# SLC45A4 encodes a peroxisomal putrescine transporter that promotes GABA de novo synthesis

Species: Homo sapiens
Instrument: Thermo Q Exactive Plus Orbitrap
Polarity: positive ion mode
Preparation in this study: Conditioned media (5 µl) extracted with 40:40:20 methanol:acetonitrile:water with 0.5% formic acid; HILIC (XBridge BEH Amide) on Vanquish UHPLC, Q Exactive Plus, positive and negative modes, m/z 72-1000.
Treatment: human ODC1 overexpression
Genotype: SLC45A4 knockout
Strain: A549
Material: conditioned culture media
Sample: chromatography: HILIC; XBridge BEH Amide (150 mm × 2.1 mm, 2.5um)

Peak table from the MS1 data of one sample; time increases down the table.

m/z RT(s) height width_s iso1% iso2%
116.090 448 4.2e4 25 - -
131.056 448 5.5e4 7 - -
213.153 448 4.7e4 34 - -
247.227 448 4.2e4 4 - -
394.353 448 3.8e4 21 - -
264.144 449 4.6e4 9 - -
322.212 449 4.1e4 6 - -
350.045 449 5.0e4 20 - -
360.223 449 4.3e4 7 - -
249.073 449 4.2e4 4 - -
264.253 449 4.2e4 2 - -
205.143 449 4.1e4 35 - -
192.138 449 3.9e4 45 - -
148.082 449 1.6e5 4 - -
186.036 449 4.1e4 7 - -
147.132 450 2.2e5 7 - -
110.109 450 8.1e4 10 - -
393.103 450 5.9e4 16 - -
438.379 450 4.1e4 16 - -
437.035 450 1.5e5 10 - -
217.106 450 1.2e5 12 - -
102.075 450 9.0e4 12 - -
293.146 450 8.4e4 7 - -
378.092 450 8.3e4 15 - -
274.274 450 7.5e4 126 - -
331.092 450 7.1e4 10 - -
540.330 450 5.4e4 23 - -
415.278 450 5.1e4 28 - -
203.092 450 4.7e4 44 - -
220.118 450 4.5e4 46 - -
279.074 450 4.2e4 3 - -
205.130 450 1.7e5 10 - -
149.083 450 8.9e4 12 - -
539.172 450 5.8e4 9 - -
354.264 450 4.1e4 33 - -
188.035 451 1.4e5 13 - -
253.044 451 8.9e4 118 - -
505.161 451 8.5e4 9 - -
496.114 451 5.2e4 5 - -
517.190 451 4.3e4 7 - -
